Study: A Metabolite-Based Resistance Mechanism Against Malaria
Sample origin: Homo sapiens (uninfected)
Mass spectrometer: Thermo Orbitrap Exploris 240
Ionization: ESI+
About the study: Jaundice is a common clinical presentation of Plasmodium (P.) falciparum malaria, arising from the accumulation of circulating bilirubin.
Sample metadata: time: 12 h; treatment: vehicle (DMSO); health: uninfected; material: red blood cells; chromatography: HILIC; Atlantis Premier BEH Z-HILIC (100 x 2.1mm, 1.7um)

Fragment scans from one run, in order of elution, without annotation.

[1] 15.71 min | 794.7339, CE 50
- >70%: 2520.7832, 2781.9460

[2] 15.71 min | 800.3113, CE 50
- >70%: 421.2845, 461.3475, 462.6612, 534.8973, 535.9247, 536.4219, 546.2988, 601.7703, 605.0392, 606.3595, 612.9969, 648.4744, 665.3477, 711.9956, 796.4448
- 30-70%: 417.4803

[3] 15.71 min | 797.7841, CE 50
- >70%: 654.3573
- 30-70%: 483.3271, 508.2787, 720.0978, 749.4360, 767.4460
- 10-30%: 538.2340

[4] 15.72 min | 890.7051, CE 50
- >70%: 654.3546, 767.4424
- 30-70%: 445.2088, 553.3106, 637.3350, 655.3641, 749.4440, 768.4460, 795.4117, 820.4836, 866.5134
- 10-30%: 441.1931, 476.2592, 546.2613, 656.3687, 693.3809, 772.4276, 813.4077

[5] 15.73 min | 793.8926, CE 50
- >70%: 110.0715
- 30-70%: 96.5258, 101.4072, 164.6568, 400.3524

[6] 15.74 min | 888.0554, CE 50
- >70%: 110.0711
- 30-70%: 120.0810, 129.1029
- 10-30%: 585.1985

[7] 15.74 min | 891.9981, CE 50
- >70%: 553.3066, 654.3593, 768.4338

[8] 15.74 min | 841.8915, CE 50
- >70%: 654.3577, 767.4365
- 30-70%: 400.1638, 466.2799, 467.1890, 538.2256, 553.3133, 554.2968, 637.3343, 655.3651, 656.3644, 768.4480, 780.4173, 820.4932
- 10-30%: 497.2137, 621.3517, 749.4435, 769.4497

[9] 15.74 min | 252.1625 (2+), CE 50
- >70%: 84.0807
- 30-70%: 117.1025
- 10-30%: 58.0650, 84.0443, 100.0759, 129.1033, 169.0973, 228.1709, 375.2190
- <10%: 72.9007, 78.9169, 103.7453, 114.5381, 133.6152, 134.0478, 198.6973, 370.6960, 491.4256

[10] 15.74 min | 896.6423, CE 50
- >70%: 654.3692, 767.4398
- 30-70%: 451.6316, 475.2122, 540.9786

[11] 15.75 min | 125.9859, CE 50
- >70%: 108.0444
- 30-70%: 64.9772, 86.0788

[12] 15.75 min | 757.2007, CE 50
- >70%: 654.3580
- 30-70%: 467.1869, 538.2268, 757.2034
- 10-30%: 400.1631, 430.2711, 441.1983, 476.2656, 536.2928, 554.2961, 636.7328

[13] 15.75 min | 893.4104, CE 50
- >70%: 654.3601, 767.4382
- 30-70%: 720.3682, 749.4409, 768.4498

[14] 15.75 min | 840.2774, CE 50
- >70%: 770.3898

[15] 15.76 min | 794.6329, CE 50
- >70%: 84.0804, 110.0714
- 30-70%: 94.0480, 203.8391, 309.1419, 374.8793, 440.7490, 738.5547

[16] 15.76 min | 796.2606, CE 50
- >70%: 654.3478, 739.1938

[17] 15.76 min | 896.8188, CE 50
- >70%: 654.3586, 844.0867, 870.1447

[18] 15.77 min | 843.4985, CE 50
- >70%: 654.3555, 767.4393
- 30-70%: 772.4166, 841.4483

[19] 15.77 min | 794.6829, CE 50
- >70%: 110.0714
- 30-70%: 84.0809, 129.1022, 153.1150, 248.9321, 257.7824, 311.9291

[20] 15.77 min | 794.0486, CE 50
- >70%: 110.0716
- 30-70%: 120.0813, 129.1016, 205.7575, 531.0133, 566.7006

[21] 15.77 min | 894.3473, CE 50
- >70%: 465.2734, 661.6814

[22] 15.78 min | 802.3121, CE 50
- >70%: 620.1055

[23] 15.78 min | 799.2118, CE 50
- >70%: 654.3593, 767.4475
- 30-70%: 637.3301, 655.3636, 708.3712

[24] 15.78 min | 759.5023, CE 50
- >70%: 654.3514, 731.0421

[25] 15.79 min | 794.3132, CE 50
- >70%: 84.0808, 110.0712
- 30-70%: 371.7090, 374.8085, 460.3253, 755.4904

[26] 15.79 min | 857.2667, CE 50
- >70%: 442.1749, 857.2569

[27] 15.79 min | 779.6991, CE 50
- >70%: 454.0891

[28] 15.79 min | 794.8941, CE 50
- >70%: 110.0714
- 30-70%: 91.9393, 120.0816, 172.9742, 366.6890, 435.3452, 767.7297

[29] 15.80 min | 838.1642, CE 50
- >70%: 110.0712
- 30-70%: 94.0970, 318.7456
- 10-30%: 129.1025, 131.1408

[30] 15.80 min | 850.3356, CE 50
- >70%: 612.3802, 850.3431

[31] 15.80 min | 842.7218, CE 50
- >70%: 553.3170, 767.4514, 820.4901

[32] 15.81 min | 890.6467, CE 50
- >70%: 654.3553, 767.4422
- 30-70%: 553.3110, 655.3622, 768.4436, 772.4266, 820.4852, 866.5071
- 10-30%: 417.2158, 466.2778, 467.1891, 484.2857, 538.2252, 637.3338, 749.4412, 795.4160, 813.4183, 867.5135

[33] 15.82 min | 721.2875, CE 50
- >70%: 594.5253, 654.3677, 699.8947
- 30-70%: 419.7428, 427.0286, 468.1858, 492.2050, 496.0825, 534.4946, 537.7357, 540.9714, 655.3738, 669.0145, 718.2435

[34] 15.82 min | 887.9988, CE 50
- >70%: 110.0710
- 30-70%: 120.0807, 129.1025
- 10-30%: 156.3605, 228.4375

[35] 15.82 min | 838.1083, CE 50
- >70%: 110.0714
- 30-70%: 120.0807, 478.2058
- 10-30%: 161.0467, 316.7374

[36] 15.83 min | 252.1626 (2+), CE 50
- >70%: 84.0807
- 10-30%: 100.0756, 117.1023, 129.1025, 169.0966, 375.2236
- <10%: 56.0495, 58.0650, 60.0810, 67.0544, 84.0444, 85.0649, 127.0869, 133.5971, 133.6149, 183.1496, 228.1704, 252.1633

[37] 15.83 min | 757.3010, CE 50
- >70%: 553.3068, 654.3614
- 30-70%: 451.2769, 467.1881

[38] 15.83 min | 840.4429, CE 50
- >70%: 654.3602, 767.4457
- 30-70%: 487.2649, 553.3204, 693.3621, 768.4472, 772.4131
- 10-30%: 506.2380

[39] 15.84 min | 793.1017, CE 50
- >70%: 110.0713
- 30-70%: 84.0806, 86.0960, 122.0751, 438.4291, 455.2507

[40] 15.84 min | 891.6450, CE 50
- >70%: 767.4478
- 30-70%: 497.2161, 553.3107, 654.3540, 655.3640, 749.4629, 750.4363, 768.4475, 773.4205, 820.4750

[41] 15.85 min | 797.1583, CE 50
- >70%: 654.3571, 767.4354
- 30-70%: 467.1891, 524.2474, 538.2271, 553.3105, 637.3323, 655.3615, 693.3870, 749.4392, 768.4471, 795.4308
- 10-30%: 400.1600, 656.3761, 726.3848, 772.4295, 772.9252, 781.4158

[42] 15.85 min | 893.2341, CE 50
- >70%: 654.3575, 767.4451
- 30-70%: 400.1606, 553.3102, 655.3610, 749.4365, 772.4192, 795.4073, 837.4604, 876.2400

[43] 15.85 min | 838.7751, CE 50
- >70%: 1308.1115, 1864.8574, 5506.6777

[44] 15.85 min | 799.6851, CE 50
- >70%: 654.3577
- 30-70%: 440.9546, 557.6288, 767.4400

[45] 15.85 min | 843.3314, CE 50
- >70%: 654.3596, 767.4345
- 30-70%: 528.2573, 759.8474, 822.4047

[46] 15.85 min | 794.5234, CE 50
- >70%: 110.0713, 120.0808
- 30-70%: 84.0806, 119.8476, 129.1025, 284.0753

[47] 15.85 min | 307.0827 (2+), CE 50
- >70%: 84.0443
- 10-30%: 76.0216, 88.7705, 102.0538, 123.7198, 127.9971, 130.0501, 228.4250, 231.0434, 255.5133, 318.1436, 386.8705, 389.9291
- <10%: 65.5149, 77.8801, 183.7625, 269.6444

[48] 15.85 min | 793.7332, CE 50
- >70%: 110.0712
- 30-70%: 107.0613, 122.1463, 226.8199, 505.8107

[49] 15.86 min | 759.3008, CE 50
- >70%: 654.3538, 664.0049, 742.3914, 757.3104

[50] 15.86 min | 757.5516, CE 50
- >70%: 654.3575
- 30-70%: 400.1613, 425.2213, 466.2801, 467.1884, 553.3129, 637.3385, 638.8629, 655.3619
- 10-30%: 484.2851, 541.2925, 600.2951, 632.3378, 726.3718

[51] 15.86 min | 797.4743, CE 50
- >70%: 654.3541, 767.4369
- 30-70%: 467.1916, 524.2461, 538.2286, 553.3071, 655.3605, 768.4492
- 10-30%: 441.1935, 479.2716, 546.2625, 607.3561, 636.8469, 637.3401, 726.3847, 775.4334, 792.4269, 795.4221

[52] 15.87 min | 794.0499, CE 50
- >70%: 110.0715, 352.8947
- 30-70%: 152.1443, 156.8030, 705.3342

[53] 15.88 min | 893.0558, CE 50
- >70%: 654.3563, 767.4429
- 30-70%: 412.2383, 524.2453, 627.3562, 772.4258, 876.2070, 884.4733

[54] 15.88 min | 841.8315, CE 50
- >70%: 654.3565, 767.4413
- 30-70%: 467.1849, 524.2496, 553.3104, 554.2877, 655.3634, 749.4396, 768.4442, 772.4247, 820.4873
- 10-30%: 538.2209, 637.3278, 696.3604, 728.3953, 813.4260, 821.4783, 831.4487

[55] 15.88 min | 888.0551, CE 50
- >70%: 559.4236, 763.4775

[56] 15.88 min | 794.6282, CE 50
- >70%: 110.0714
- 30-70%: 84.0807, 120.0810, 143.1804, 221.1595, 276.7657, 321.8755

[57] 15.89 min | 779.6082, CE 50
- >70%: 1142.9459, 1208.0002

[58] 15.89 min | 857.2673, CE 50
- >70%: 425.2270, 458.9467, 551.4810

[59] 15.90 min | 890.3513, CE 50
- >70%: 654.3563, 767.4404
- 30-70%: 400.1637, 553.3121, 655.3632, 749.4489, 768.4407, 820.4828
- 10-30%: 467.1868, 484.2828, 599.3335, 637.3302, 772.4244, 791.4152, 795.4087, 813.4296, 821.4816, 866.5084

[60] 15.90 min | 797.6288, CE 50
- >70%: 654.3622, 767.4395
- 30-70%: 405.2275, 466.2739, 467.1882, 538.2239, 553.3058, 554.2972, 637.3289, 655.3649, 656.3719, 736.4070, 737.3941, 749.4457
- 10-30%: 493.2764, 621.3470, 693.3798, 775.4226

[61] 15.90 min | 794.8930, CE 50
- >70%: 84.0808, 110.0714
- 30-70%: 228.4132, 228.4370, 603.1035

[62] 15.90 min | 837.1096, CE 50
- >70%: 110.0710
- 10-30%: 96.9601, 120.0812, 643.9178, 680.3979

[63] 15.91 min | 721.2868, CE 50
- >70%: 647.3462, 655.3572, 679.4075

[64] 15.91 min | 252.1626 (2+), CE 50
- >70%: 84.0807
- 10-30%: 58.0650, 58.6721, 69.4543, 100.0757, 117.1024, 177.5566, 185.2496, 228.4309, 375.2233, 466.3645, 483.1474, 490.8336

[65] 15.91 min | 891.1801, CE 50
- >70%: 654.3543, 767.4395
- 30-70%: 441.1922, 524.2473, 553.3057, 554.2995, 655.3616, 749.4458, 768.4391, 772.4244, 820.4892, 866.5154
- 10-30%: 400.1625, 467.1831, 497.2153, 637.3262, 772.9293, 867.5042

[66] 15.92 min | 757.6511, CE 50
- >70%: 467.1877, 553.3176, 654.3522, 655.3619, 656.3678, 749.4436, 754.0986
- 30-70%: 400.1689, 530.2919, 574.3854, 693.3953, 752.5513

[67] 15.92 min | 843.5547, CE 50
- >70%: 654.3599, 767.4453
- 30-70%: 417.2144, 459.2304, 553.3123, 554.2944, 661.3235, 728.9143, 749.4426

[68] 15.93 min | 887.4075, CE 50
- >70%: 110.0710
- 30-70%: 120.0808
- 10-30%: 129.1026, 229.1224

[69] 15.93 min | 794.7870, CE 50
- >70%: 110.0715
- 30-70%: 84.0809, 120.0805, 129.1029, 185.8718, 451.7935, 571.8057, 625.3321

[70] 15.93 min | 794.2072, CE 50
- >70%: 110.0714
- 30-70%: 84.0808, 86.0965, 94.0833, 129.1016, 184.1799, 190.8579, 362.3729, 363.0079, 387.7406

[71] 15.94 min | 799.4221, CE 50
- >70%: 654.3599, 767.4450
- 30-70%: 462.9398, 466.2799, 467.1860, 479.2625, 548.9299, 553.3036, 655.3516, 693.3791, 695.5920, 749.4359, 772.4160, 772.9177
- 10-30%: 418.8252, 510.0316

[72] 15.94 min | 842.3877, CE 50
- >70%: 654.3597, 712.5859, 767.4303

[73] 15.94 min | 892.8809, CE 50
- >70%: 654.3674, 767.4453
- 30-70%: 497.9211, 553.3057, 613.3568, 637.3456, 768.4313, 866.5131

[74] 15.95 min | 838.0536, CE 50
- >70%: 110.0715
- 30-70%: 129.1021, 224.0736
